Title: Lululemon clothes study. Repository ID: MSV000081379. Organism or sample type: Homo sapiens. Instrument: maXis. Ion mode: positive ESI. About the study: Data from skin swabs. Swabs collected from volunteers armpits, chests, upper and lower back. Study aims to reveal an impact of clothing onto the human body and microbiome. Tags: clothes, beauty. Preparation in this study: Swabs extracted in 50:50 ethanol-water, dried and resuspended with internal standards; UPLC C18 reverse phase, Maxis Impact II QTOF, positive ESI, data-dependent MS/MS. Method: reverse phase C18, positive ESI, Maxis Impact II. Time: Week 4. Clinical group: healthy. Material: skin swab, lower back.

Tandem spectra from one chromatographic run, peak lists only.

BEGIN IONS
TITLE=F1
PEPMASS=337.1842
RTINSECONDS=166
83.105 716
84.050 679
138.128 622
139.114 603
156.144 999
169.081 679
183.119 716
199.144 603
230.100 641
277.139 603
305.110 773
310.034 641
318.081 603
327.116 697
END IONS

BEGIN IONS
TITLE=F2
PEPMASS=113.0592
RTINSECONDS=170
88.950 31
98.987 16
113.060 999
END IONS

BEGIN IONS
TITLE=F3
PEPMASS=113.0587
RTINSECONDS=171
95.048 176
113.059 999
END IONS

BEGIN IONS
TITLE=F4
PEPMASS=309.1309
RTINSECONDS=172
95.089 160
135.116 151
164.033 147
177.992 138
178.077 134
181.048 316
191.070 156
197.132 134
201.125 138
215.968 138
246.107 147
255.009 138
307.149 272
309.131 999
END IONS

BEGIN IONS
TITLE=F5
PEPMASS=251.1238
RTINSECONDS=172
105.071 138
109.064 138
153.124 127
157.097 119
175.127 119
177.057 135
179.068 123
196.992 108
200.045 119
207.137 115
223.082 196
229.088 108
235.129 108
251.125 999
END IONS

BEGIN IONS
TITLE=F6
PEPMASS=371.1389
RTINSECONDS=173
133.100 96
181.079 42
181.128 47
191.144 44
209.152 56
311.110 999
312.113 207
313.118 68
351.208 41
352.219 41
369.116 86
369.151 44
369.222 249
371.135 53
END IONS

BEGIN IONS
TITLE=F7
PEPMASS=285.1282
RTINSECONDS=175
127.077 120
161.058 104
181.125 130
211.094 117
217.073 110
240.130 107
243.114 130
249.150 170
251.120 114
255.130 124
263.151 110
267.125 150
267.153 150
285.132 999
END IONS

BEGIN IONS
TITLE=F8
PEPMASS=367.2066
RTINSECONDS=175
97.029 161
107.083 182
165.081 161
205.090 187
228.128 156
236.143 166
250.116 177
262.082 193
291.153 156
293.145 297
309.172 245
331.141 166
365.186 187
367.210 999
END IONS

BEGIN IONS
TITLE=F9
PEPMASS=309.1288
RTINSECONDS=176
151.112 126
159.115 151
181.044 147
206.081 126
215.073 164
220.103 143
247.014 134
251.153 130
263.137 231
266.137 139
267.158 201
293.139 143
307.149 222
309.131 999
END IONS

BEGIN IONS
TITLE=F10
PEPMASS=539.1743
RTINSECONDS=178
84.079 217
109.027 211
181.051 304
197.078 385
237.121 211
259.031 211
267.156 999
268.164 279
295.077 211
309.175 223
335.138 211
345.170 515
364.147 236
536.720 223
END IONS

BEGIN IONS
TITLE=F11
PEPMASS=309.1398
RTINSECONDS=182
113.056 182
125.094 189
133.103 137
158.995 140
170.043 123
189.129 112
197.029 126
218.093 123
232.046 130
251.081 116
268.215 151
291.169 126
307.155 494
309.138 999
END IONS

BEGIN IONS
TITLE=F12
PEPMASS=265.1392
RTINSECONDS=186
101.048 35
139.078 33
139.112 54
145.070 32
173.060 60
191.104 72
205.085 163
206.092 41
209.114 87
217.091 40
235.097 36
247.124 33
249.141 36
265.141 999
END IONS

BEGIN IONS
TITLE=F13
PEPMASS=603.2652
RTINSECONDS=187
107.052 68
211.169 96
227.058 155
245.069 307
246.070 64
263.080 223
307.150 150
323.153 82
355.142 73
363.176 121
415.165 999
416.165 222
417.163 68
433.176 65
END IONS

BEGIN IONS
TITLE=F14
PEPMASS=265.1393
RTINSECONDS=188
114.055 19
135.120 20
167.107 29
173.057 22
205.087 28
207.138 34
209.116 101
217.084 22
223.147 21
237.127 31
247.095 24
249.112 24
249.147 90
265.141 999
END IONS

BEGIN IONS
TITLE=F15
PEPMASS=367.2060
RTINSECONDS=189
107.052 191
177.132 185
209.113 331
221.111 191
249.142 241
251.119 320
261.116 213
301.173 185
309.172 196
310.174 376
323.086 185
323.147 219
365.193 842
367.209 999
END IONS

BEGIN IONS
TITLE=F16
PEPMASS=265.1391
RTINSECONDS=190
95.054 56
97.065 47
107.048 50
115.076 47
121.098 48
137.022 47
141.040 48
180.067 51
205.086 71
209.117 90
247.129 101
247.248 53
249.148 109
265.141 999
END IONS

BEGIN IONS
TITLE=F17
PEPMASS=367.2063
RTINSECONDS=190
144.069 221
165.089 152
176.113 175
183.098 157
189.123 166
205.092 147
216.105 170
255.062 189
269.157 143
283.087 152
349.197 152
351.191 147
365.200 249
367.210 999
END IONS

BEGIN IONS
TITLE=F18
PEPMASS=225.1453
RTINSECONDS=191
95.085 262
99.044 404
130.048 246
149.096 262
151.109 262
151.131 262
167.108 246
175.092 357
176.039 262
191.107 285
193.095 270
207.133 373
213.092 309
225.144 999
END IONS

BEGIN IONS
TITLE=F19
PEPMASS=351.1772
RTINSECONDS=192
153.079 210
159.077 237
209.079 250
233.112 217
240.065 237
241.081 210
251.147 296
261.045 256
286.105 283
293.117 223
293.270 223
333.163 263
349.160 421
351.177 999
END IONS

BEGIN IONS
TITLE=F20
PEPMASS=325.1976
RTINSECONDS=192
95.085 185
113.060 258
137.095 196
145.106 213
163.107 213
165.129 202
180.100 196
183.100 219
186.060 213
211.079 208
305.123 185
323.142 253
323.183 247
325.197 999
END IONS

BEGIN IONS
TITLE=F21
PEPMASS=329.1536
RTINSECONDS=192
109.104 130
141.092 158
167.109 253
211.072 442
219.025 146
244.099 134
253.087 276
254.106 194
255.107 146
291.160 190
295.171 142
307.109 142
327.151 194
329.158 999
END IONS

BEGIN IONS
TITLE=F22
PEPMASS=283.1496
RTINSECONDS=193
95.050 223
109.071 229
123.041 229
125.095 211
158.072 223
164.120 205
167.144 211
179.072 205
181.093 211
181.123 229
234.077 241
265.134 277
273.142 265
283.153 999
END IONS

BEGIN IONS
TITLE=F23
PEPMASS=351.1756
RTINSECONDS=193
107.085 139
113.060 125
114.094 136
127.115 136
173.061 139
186.090 132
193.120 111
236.080 139
258.085 136
267.090 264
293.167 175
333.172 210
349.167 161
351.177 999
END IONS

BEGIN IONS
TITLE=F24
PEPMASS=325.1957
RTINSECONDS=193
109.085 161
111.083 151
113.060 308
133.105 189
165.055 199
171.102 170
181.018 156
192.090 189
198.114 175
235.169 156
288.153 175
289.150 151
323.182 308
325.199 999
END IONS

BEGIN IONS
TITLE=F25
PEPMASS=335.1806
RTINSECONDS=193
107.052 85
137.062 87
150.059 75
171.107 81
185.108 91
189.978 81
217.123 85
225.076 87
231.100 106
234.150 78
251.124 81
266.139 78
267.090 112
335.183 999
END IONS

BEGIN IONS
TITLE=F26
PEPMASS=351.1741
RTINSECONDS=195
85.066 153
107.048 251
151.075 181
173.137 153
177.066 167
181.082 158
203.117 158
267.086 153
305.157 186
307.150 190
315.195 177
335.221 200
349.197 353
351.176 999
END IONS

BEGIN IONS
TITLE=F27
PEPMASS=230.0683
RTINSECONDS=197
105.033 320
106.038 111
149.059 130
150.064 231
160.990 239
163.029 136
179.000 250
181.041 147
197.014 103
197.067 106
207.054 106
212.095 166
215.022 147
230.070 999
END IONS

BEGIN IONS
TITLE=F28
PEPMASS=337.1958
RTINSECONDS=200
96.094 264
105.069 256
134.117 272
137.053 256
155.106 240
157.047 328
188.103 232
205.130 424
267.096 240
285.075 288
305.227 240
335.131 336
335.183 431
337.198 999
END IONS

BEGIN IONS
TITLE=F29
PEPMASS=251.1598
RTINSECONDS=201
99.044 32
105.070 32
125.058 40
127.115 38
155.104 32
162.080 36
171.102 33
173.016 35
209.036 32
223.097 42
233.117 44
233.152 42
235.095 38
251.161 999
END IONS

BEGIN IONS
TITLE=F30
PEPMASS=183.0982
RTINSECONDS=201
83.045 90
93.072 113
95.079 100
109.066 103
110.107 93
122.054 103
123.114 106
131.974 110
137.131 93
156.136 84
165.071 106
167.108 87
174.139 110
183.098 999
END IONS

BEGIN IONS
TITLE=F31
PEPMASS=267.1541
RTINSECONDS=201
100.113 137
108.039 119
127.095 123
158.104 133
181.117 109
193.109 109
217.076 126
235.074 112
245.043 119
249.143 137
249.191 116
250.185 126
260.135 147
267.156 999
END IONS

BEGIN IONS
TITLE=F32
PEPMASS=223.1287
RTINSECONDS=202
97.969 292
121.059 221
125.060 292
129.094 239
140.051 318
141.010 239
165.045 221
180.094 274
183.073 345
197.012 221
201.088 256
210.065 274
213.092 292
223.129 999
END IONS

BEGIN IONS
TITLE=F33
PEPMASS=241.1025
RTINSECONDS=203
83.052 167
145.104 145
149.133 150
163.078 110
173.132 172
194.058 141
199.997 123
205.123 150
211.065 145
211.085 141
223.096 123
225.153 154
225.178 132
241.105 999
END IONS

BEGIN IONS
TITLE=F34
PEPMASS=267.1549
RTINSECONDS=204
85.028 120
95.083 92
185.119 92
189.123 105
197.082 92
210.068 127
231.140 98
231.170 92
233.115 117
241.190 98
249.097 101
249.149 98
256.120 111
267.157 999
END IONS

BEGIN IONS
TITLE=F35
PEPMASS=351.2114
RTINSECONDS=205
116.109 39
165.068 45
169.120 53
235.095 106
251.122 37
252.136 41
277.107 49
293.136 84
306.091 40
333.202 47
341.180 64
349.161 46
349.202 51
351.214 999
END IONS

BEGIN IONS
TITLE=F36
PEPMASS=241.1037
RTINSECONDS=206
127.054 115
141.088 120
148.087 132
165.127 128
168.049 154
187.105 166
206.138 132
213.060 141
221.974 107
223.192 115
225.109 111
225.145 149
229.849 132
241.104 999
END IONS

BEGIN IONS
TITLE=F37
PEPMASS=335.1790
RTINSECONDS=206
97.070 460
147.042 434
149.059 473
153.077 473
155.107 473
167.072 999
169.076 447
228.074 421
267.198 460
288.086 552
289.182 500
328.117 486
333.065 946
333.165 512
END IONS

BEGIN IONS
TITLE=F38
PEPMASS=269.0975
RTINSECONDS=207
109.066 66
130.121 54
164.072 86
173.137 58
177.058 66
188.111 62
215.111 60
221.156 60
232.110 56
236.116 76
237.158 56
251.150 106
267.157 120
269.099 999
END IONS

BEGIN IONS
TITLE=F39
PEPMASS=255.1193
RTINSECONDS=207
123.079 188
125.087 206
133.059 188
137.130 176
152.112 182
159.107 194
195.096 182
201.088 200
207.100 194
208.110 212
212.172 176
237.067 212
244.133 194
255.119 999
END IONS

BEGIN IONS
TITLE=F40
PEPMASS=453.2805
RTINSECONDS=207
137.090 186
156.080 157
190.140 94
199.091 97
220.085 103
223.111 94
267.153 109
296.276 103
373.214 100
393.233 149
435.268 198
451.231 295
451.266 564
453.284 999
END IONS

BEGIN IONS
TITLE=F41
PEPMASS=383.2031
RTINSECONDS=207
123.039 483
152.066 375
240.096 325
281.138 300
296.166 291
326.172 325
350.241 408
351.192 283
365.096 300
365.181 350
381.175 325
381.207 483
381.687 325
383.204 999
END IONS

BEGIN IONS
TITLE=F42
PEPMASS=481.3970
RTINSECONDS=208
123.116 25
140.143 111
141.148 18
181.051 15
241.106 15
241.199 13
245.033 13
249.150 18
270.233 12
342.265 104
343.217 12
343.264 25
381.114 12
481.399 999
END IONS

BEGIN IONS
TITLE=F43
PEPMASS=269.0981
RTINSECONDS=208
83.074 85
107.050 66
118.069 66
123.083 69
173.089 71
193.087 88
215.101 66
220.052 69
231.058 100
235.074 71
239.097 88
249.159 78
267.155 71
269.100 999
END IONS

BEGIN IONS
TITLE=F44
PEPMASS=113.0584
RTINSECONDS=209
80.306 207
97.847 379
113.062 999
END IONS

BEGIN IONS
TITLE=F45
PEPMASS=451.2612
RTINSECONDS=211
233.118 170
237.066 130
239.020 148
247.080 130
249.146 148
272.123 184
277.096 137
282.188 141
293.134 133
371.107 137
389.247 155
433.233 137
449.222 260
451.260 999
END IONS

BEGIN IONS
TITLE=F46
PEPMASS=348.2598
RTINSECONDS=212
97.061 974
124.060 877
155.072 755
191.139 731
196.135 755
213.971 731
243.123 999
249.122 755
285.133 731
299.083 731
311.220 804
339.678 755
343.277 828
346.227 853
END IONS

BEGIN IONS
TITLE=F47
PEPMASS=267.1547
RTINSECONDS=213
121.101 123
138.130 115
143.103 111
145.101 134
178.152 104
183.079 119
187.083 130
189.089 119
191.070 119
213.095 119
231.076 104
251.123 115
251.168 104
267.157 999
END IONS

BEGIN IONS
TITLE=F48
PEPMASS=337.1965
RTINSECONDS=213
125.096 162
165.058 191
176.124 157
193.090 299
194.082 157
258.110 171
282.218 162
285.156 166
291.152 157
303.158 157
335.107 240
335.162 171
335.187 382
337.198 999
END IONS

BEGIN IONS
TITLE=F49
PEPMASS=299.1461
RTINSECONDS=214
107.057 183
141.097 168
145.018 153
159.083 153
163.112 153
169.099 148
216.088 163
246.111 218
260.020 163
263.177 178
274.114 173
290.159 252
297.163 158
299.146 999
END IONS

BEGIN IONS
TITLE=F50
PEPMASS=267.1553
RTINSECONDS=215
95.050 128
101.022 106
112.093 128
115.986 98
127.079 124
135.103 135
167.108 190
169.125 139
215.047 98
225.118 106
229.092 120
249.151 117
250.138 98
267.158 999
END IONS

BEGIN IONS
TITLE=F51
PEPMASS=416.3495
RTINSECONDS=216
125.102 189
149.138 179
203.144 179
233.149 226
247.088 195
257.135 184
285.108 200
305.169 200
307.165 226
325.180 184
330.110 242
349.177 221
379.247 242
416.353 999
END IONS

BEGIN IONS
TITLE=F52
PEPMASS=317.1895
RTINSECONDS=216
107.049 999
149.060 286
177.006 286
185.043 453
194.040 291
201.007 335
219.017 521
231.020 310
251.089 341
260.096 422
267.036 329
267.061 354
291.044 291
315.183 378
END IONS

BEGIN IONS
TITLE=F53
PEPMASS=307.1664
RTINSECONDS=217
112.040 242
131.044 297
135.080 242
148.126 281
156.095 250
187.112 258
226.096 265
229.035 265
237.088 234
245.124 281
246.042 242
273.162 258
289.113 351
307.167 999
END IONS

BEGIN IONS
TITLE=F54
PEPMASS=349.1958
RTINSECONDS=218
136.085 79
153.093 82
157.122 79
179.104 79
193.043 75
211.133 75
249.119 75
252.152 75
286.200 86
312.229 106
330.198 93
339.131 82
347.189 77
349.198 999
END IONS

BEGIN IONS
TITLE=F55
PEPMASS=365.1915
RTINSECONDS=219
99.042 238
125.093 245
143.108 437
144.979 218
167.070 291
183.092 232
205.087 258
249.100 245
251.093 245
293.209 245
333.096 251
347.194 251
363.221 291
365.195 999
END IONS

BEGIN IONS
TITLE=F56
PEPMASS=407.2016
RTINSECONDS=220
207.097 91
233.113 107
237.140 71
248.133 73
249.117 99
250.119 81
251.126 241
252.121 71
265.133 89
292.164 87
293.133 99
405.191 101
405.230 107
407.203 999
END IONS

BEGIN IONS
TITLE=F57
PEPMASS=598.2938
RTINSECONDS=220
109.069 99
117.093 102
147.039 97
158.067 110
169.089 87
183.106 94
184.072 999
207.063 89
217.135 89
267.155 102
283.172 94
297.106 107
309.173 89
598.297 675
END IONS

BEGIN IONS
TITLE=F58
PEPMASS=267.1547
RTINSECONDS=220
115.012 117
127.081 99
155.091 132
161.134 117
191.086 110
193.090 102
206.087 113
213.127 99
224.160 110
239.159 135
249.135 128
257.069 106
259.086 110
267.156 999
END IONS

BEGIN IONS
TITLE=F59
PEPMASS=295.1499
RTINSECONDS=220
95.085 178
100.076 165
123.079 152
133.065 187
162.129 161
170.077 174
187.086 156
205.116 178
243.128 205
249.061 183
249.108 196
250.115 219
293.171 214
295.150 999
END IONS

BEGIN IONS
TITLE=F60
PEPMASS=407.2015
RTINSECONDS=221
131.086 74
179.043 62
209.079 57
233.118 117
251.127 267
293.134 97
297.157 59
338.288 56
347.188 77
387.145 66
389.200 88
405.191 111
405.231 107
407.204 999
END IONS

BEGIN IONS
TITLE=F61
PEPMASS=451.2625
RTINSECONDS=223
99.047 78
167.066 113
189.134 76
221.120 74
225.110 78
226.082 91
264.153 74
283.165 76
293.141 131
313.148 74
366.092 76
435.236 89
449.252 189
451.266 999
END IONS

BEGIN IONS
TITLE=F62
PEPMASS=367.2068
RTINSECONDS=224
101.058 209
165.089 209
181.048 271
185.080 209
195.099 824
213.108 215
267.161 299
275.136 254
283.111 226
291.153 254
311.234 209
357.109 248
365.194 519
367.210 999
END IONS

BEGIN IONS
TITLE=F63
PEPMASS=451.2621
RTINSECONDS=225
99.080 124
157.126 153
166.093 164
207.104 146
237.109 185
248.120 124
361.000 124
403.705 128
410.124 128
417.248 128
431.221 139
433.261 217
449.246 373
451.265 999
END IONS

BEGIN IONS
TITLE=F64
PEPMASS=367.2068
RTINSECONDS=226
107.085 226
147.081 239
151.077 258
165.055 214
183.099 195
192.087 226
215.137 195
271.095 245
275.203 270
293.202 245
307.204 201
359.692 201
365.194 528
367.208 999
END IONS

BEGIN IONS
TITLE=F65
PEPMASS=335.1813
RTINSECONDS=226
167.049 115
169.099 126
175.039 104
185.132 104
199.113 107
205.044 122
220.061 107
272.103 133
273.148 118
284.101 141
292.195 126
301.101 133
322.109 115
335.181 999
END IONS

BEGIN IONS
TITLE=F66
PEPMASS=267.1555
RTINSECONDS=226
98.101 152
139.108 167
147.876 183
177.052 188
179.157 167
185.119 198
189.139 152
193.084 157
209.122 172
250.157 213
254.076 193
255.107 188
265.141 203
267.155 999
END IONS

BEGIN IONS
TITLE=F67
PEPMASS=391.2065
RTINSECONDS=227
125.095 203
143.110 192
165.096 187
233.109 320
249.031 230
251.126 256
265.232 187
275.176 182
277.135 166
290.161 166
291.122 374
303.185 171
389.200 182
391.208 999
END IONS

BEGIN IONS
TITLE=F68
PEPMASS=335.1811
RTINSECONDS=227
142.104 136
159.085 114
163.063 122
167.075 147
176.066 162
179.032 122
234.113 118
287.191 122
318.105 122
325.112 147
325.658 125
333.211 147
333.656 129
335.183 999
END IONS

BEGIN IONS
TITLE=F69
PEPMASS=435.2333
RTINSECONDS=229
153.089 163
248.191 187
249.100 159
265.133 159
279.068 159
293.179 159
335.200 168
364.125 182
386.100 219
417.150 159
419.163 159
420.226 187
433.227 290
435.234 999
END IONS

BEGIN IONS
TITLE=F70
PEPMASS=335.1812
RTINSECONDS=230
96.090 48
105.069 51
166.083 75
181.098 55
192.101 50
197.095 50
205.118 51
207.057 60
231.137 53
242.087 51
251.036 51
286.102 50
305.151 51
335.183 999
END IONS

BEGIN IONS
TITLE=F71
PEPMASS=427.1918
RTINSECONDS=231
95.086 93
143.108 103
160.121 90
185.135 90
189.114 90
198.084 90
223.129 95
225.106 211
266.121 90
407.236 100
409.155 90
425.216 246
425.267 123
427.192 999
END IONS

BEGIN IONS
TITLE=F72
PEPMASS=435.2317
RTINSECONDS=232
101.059 130
145.102 164
189.134 153
200.048 130
225.109 198
233.079 168
245.152 168
284.118 141
294.195 141
362.689 141
377.233 183
433.214 172
433.261 156
435.236 999
END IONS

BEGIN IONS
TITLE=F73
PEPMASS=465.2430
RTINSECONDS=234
183.105 233
209.122 227
212.171 227
229.164 239
251.161 380
267.172 355
281.051 257
287.136 233
307.145 257
349.156 239
371.108 239
445.286 276
463.236 368
465.246 999
END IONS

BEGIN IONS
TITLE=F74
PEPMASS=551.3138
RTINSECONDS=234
149.057 194
180.092 224
205.084 270
207.062 199
322.209 209
323.181 214
325.097 235
325.157 270
333.162 413
433.480 270
491.226 204
511.618 199
549.307 321
551.316 999
END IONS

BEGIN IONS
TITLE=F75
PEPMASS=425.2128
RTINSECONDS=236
85.066 443
99.046 468
125.100 999
212.143 405
279.158 506
315.995 468
366.168 405
379.123 493
391.211 556
405.227 645
420.653 417
423.144 632
423.195 771
423.230 847
END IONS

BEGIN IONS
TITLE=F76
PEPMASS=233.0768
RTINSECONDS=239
120.998 135
126.049 130
175.116 145
176.119 115
178.059 175
189.090 120
190.094 130
192.065 165
199.148 185
214.126 90
215.074 110
215.147 145
217.079 120
233.079 999
END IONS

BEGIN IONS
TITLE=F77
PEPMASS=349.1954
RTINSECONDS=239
108.091 402
151.078 365
157.127 378
175.073 999
179.062 390
220.126 414
235.137 341
255.130 329
256.139 378
317.165 341
331.189 524
333.165 378
333.202 451
347.182 536
END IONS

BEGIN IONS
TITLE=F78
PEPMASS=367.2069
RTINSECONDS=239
121.101 172
126.091 152
143.082 157
165.053 157
205.121 193
217.114 183
277.209 218
348.139 167
349.197 279
365.131 177
365.167 213
365.192 269
365.235 340
367.204 999
END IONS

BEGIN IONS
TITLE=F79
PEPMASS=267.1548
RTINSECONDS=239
81.069 187
125.095 355
145.044 180
149.090 180
149.135 187
157.111 175
163.116 180
167.119 180
196.095 199
248.135 193
249.148 241
249.191 175
250.153 175
267.157 999
END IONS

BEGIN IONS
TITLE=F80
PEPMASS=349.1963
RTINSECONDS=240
101.060 123
113.060 126
129.048 123
142.071 147
145.106 130
153.089 109
169.083 168
208.116 116
209.128 123
211.134 133
268.148 147
307.164 123
347.160 126
349.199 999
END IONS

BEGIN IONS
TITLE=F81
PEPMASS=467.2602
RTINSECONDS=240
101.057 204
199.094 189
207.104 219
210.065 184
223.052 184
251.124 378
261.107 268
284.104 214
293.153 184
301.097 184
465.192 259
465.247 338
465.281 408
467.260 999
END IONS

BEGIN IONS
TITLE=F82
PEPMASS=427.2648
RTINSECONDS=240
99.104 275
107.081 244
107.099 252
125.097 252
143.110 328
147.119 244
163.111 236
222.098 252
243.129 480
262.091 282
278.120 252
292.162 244
310.661 267
427.265 999
END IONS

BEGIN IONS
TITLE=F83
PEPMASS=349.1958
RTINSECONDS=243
99.045 52
122.100 45
159.110 45
167.028 45
195.096 84
196.079 52
222.152 46
227.052 44
237.166 50
249.116 45
251.122 69
263.139 46
331.132 49
349.198 999
END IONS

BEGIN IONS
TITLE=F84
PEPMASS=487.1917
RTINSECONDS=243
187.088 193
192.032 198
208.142 198
215.182 198
245.135 260
261.112 744
262.109 250
305.099 198
325.145 999
326.152 250
354.188 260
439.228 349
471.225 265
485.238 947
END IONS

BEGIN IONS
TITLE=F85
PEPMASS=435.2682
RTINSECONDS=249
125.100 95
171.154 101
191.084 117
319.149 155
335.185 155
367.206 109
384.271 112
417.256 133
427.201 109
433.149 109
433.160 101
433.226 122
433.259 191
435.272 999
END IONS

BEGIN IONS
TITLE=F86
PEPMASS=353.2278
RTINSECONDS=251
95.046 217
119.086 104
125.073 98
137.060 98
165.121 98
209.108 117
211.007 98
239.128 107
295.185 101
316.161 123
317.082 120
351.176 110
351.217 192
353.229 999
END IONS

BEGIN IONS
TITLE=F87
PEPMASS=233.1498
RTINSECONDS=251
158.112 113
165.088 133
168.057 102
194.107 164
197.006 154
200.090 184
202.083 149
206.029 159
211.108 128
212.067 225
214.122 118
214.166 164
215.120 159
233.150 999
END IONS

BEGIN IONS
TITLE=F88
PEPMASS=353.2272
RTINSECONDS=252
95.106 121
109.096 129
122.074 125
125.000 154
171.101 121
201.066 125
235.172 129
257.192 133
260.113 125
334.143 150
334.238 275
335.185 146
351.215 379
353.230 999
END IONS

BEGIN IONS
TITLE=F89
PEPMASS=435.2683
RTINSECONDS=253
137.055 79
143.091 86
145.061 81
209.078 84
213.063 93
281.071 125
291.724 79
337.153 98
359.144 86
359.231 81
361.240 81
433.226 153
433.270 170
435.272 999
END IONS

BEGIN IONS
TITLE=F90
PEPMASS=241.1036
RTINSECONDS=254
97.064 170
107.083 144
123.048 274
123.967 183
163.070 163
164.074 242
167.088 170
177.124 235
193.085 202
205.118 235
209.045 157
221.031 163
223.138 183
241.105 999
END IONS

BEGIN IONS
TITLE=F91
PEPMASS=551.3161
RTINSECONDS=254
124.082 179
150.068 200
167.066 189
181.085 273
184.072 258
279.098 189
310.184 216
329.135 216
439.109 184
477.248 210
491.302 216
549.251 216
549.308 410
551.318 999
END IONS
